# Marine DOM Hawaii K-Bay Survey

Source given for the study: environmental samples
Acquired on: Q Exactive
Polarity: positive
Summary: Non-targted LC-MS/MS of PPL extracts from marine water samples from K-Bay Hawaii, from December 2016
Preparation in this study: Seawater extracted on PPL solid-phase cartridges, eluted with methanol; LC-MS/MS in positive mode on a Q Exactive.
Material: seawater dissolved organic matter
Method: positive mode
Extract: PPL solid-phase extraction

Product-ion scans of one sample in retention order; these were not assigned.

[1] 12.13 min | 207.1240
strong (>30%): 124.0869 148.0868 165.1135 166.0977 207.1242
medium (5-30%): 83.0605 84.0445 149.0706 150.0661 166.1178 167.0803 190.0972
weak (<5%): 107.0604 125.0818 149.0601 149.0900 149.1079 167.1029

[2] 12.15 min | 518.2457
strong (>30%): 376.3187 377.3218 390.3344
medium (5-30%): 336.3265 368.3551 391.3375
weak (<5%): 90.9767

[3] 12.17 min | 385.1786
strong (>30%): 385.1777
medium (5-30%): 107.9669 181.9492 324.3259
weak (<5%): 89.0590 90.9772 233.0259 252.8427

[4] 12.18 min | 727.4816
strong (>30%): 727.4804
medium (5-30%): 252.8761 686.4359
weak (<5%): 90.9766 91.9254 117.0915 148.9180 184.8887 320.8652

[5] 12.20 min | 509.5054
strong (>30%): 254.2474 282.2781
medium (5-30%): 89.0598 133.0860 170.0299 226.2166 229.1201 253.2640 255.2513 271.2748 272.2773 281.2946 283.1753 283.2824 299.3049 310.3104 509.5031
weak (<5%): 85.1013 90.9766 91.9276 225.2332 227.2206 238.9526 300.3083 381.3292 506.2476

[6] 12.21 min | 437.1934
strong (>30%): 437.1931
medium (5-30%): 80.9480 87.9770 90.9765 107.9670 147.0141 182.1539 216.9229 233.0251
weak (<5%): 89.0597 104.0087 143.9447 146.9650 153.0166 158.9633 181.1705 183.1584 190.9689 199.1794 223.2360 294.1857

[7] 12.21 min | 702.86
strong (>30%): 90.9767 158.9642 226.9517
medium (5-30%): 227.9548 294.9379 362.9265
weak (<5%): 87.0441 430.9135

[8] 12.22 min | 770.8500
strong (>30%): 90.9767 158.9642 226.9517
medium (5-30%): 362.9265 430.9138
weak (<5%): 227.9557 294.9378 691.4944

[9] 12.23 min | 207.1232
strong (>30%): 148.0868 165.1135 166.0975 207.1244
medium (5-30%): 83.0605 124.0870 149.0711 150.0659 166.1165 167.0806 190.0972
weak (<5%): 81.0425 84.0445 125.0708 149.0601 149.0907 149.1073

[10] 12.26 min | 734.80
strong (>30%): 90.9767 158.9642 226.9517
medium (5-30%): 362.9260
weak (<5%): 227.9555 294.9377

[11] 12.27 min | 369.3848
strong (>30%): 324.3258 325.3300 369.3836
medium (5-30%): 80.9481 90.9765 107.9667
weak (<5%): 95.0856 158.9634

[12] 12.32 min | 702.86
strong (>30%): 90.9767 158.9642 226.9517
medium (5-30%): 362.9265
weak (<5%): 87.0441 227.9552 294.9384 430.9124

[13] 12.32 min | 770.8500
strong (>30%): 90.9767 158.9642 226.9516
medium (5-30%): 362.9263 430.9138
weak (<5%): 227.9548 294.9390

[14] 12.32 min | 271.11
strong (>30%): 135.0029 162.9977 230.1400
medium (5-30%): 124.0868 148.0868 184.8889 225.1103 231.1233 254.2468
weak (<5%): 87.0441 90.9766 106.0531 136.0065 149.0705 176.8713 189.1144 206.1662 213.1127 220.2542

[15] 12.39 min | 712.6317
strong (>30%): 712.6326
medium (5-30%): 431.3606 432.3624 457.3765 458.3817
weak (<5%): 77.9100 91.9282 98.0605 119.9985 158.9643 226.9506

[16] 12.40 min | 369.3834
strong (>30%): 324.3260 369.3837
medium (5-30%): 80.9480 90.9768 107.9667 325.3289
weak (<5%): 104.0077 147.0144 158.9646 216.9226

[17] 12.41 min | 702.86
strong (>30%): 90.9767 158.9642 226.9516
medium (5-30%): 294.9389 362.9263 430.9143
weak (<5%): 87.0442 227.9543

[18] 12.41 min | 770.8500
strong (>30%): 90.9767 158.9642 226.9517
medium (5-30%): 362.9265 430.9137
weak (<5%): 227.9549 294.9377 363.9290

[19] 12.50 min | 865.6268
strong (>30%): 865.6210
medium (5-30%): 158.9643 226.9526
weak (<5%): 85.0696 90.9769 91.9245

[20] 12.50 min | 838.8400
strong (>30%): 158.9642 226.9517
medium (5-30%): 90.9767 362.9265 430.9136
weak (<5%): 87.0442 227.9558 294.9376 498.8992 583.2510

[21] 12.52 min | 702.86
strong (>30%): 90.9767 158.9642 226.9517
medium (5-30%): 362.9265
weak (<5%): 87.0442 227.9552 294.9380 430.9131

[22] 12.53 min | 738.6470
strong (>30%): 457.3763 738.6483
medium (5-30%): 458.3797
weak (<5%): 87.0439

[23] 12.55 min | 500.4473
strong (>30%): 219.1745
medium (5-30%): 90.9767 158.9643 220.1779 226.9516 227.9552
weak (<5%): 91.9801 92.9810 159.9678 161.0190 203.1434 228.9554

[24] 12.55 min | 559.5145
strong (>30%): 559.5175
medium (5-30%): 233.1900
weak (<5%): 90.9767 105.8657 135.0029 162.9981 215.9248 234.1938 425.8311 469.6734 528.4431

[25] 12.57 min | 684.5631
strong (>30%): 89.0598 133.0859
medium (5-30%): 85.1013 87.0445 90.9770 97.1015 111.1174 117.0913 177.1120 226.9522
weak (<5%): 90.0637 158.9646 283.1749 341.3405 415.2551 447.3459 667.5333

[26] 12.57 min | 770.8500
strong (>30%): 90.9767 158.9643 226.9517
medium (5-30%): 362.9263 430.9137
weak (<5%): 227.9549 294.9382

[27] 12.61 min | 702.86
strong (>30%): 90.9767 158.9642 226.9516
medium (5-30%): 87.0441 294.9383 362.9265 430.9135
weak (<5%): 159.9676 227.9552

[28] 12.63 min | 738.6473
strong (>30%): 457.3765 738.6481
medium (5-30%): 458.3797
weak (<5%): 87.0442

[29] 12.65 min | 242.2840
strong (>30%): 107.9668 242.2843
medium (5-30%): 85.1013 90.9766 106.9507
weak (<5%): 86.1051 158.9634 175.0343 175.9540

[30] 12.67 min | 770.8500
strong (>30%): 90.9767 158.9642 226.9517
medium (5-30%): 362.9266 430.9134
weak (<5%): 227.9554 294.9391
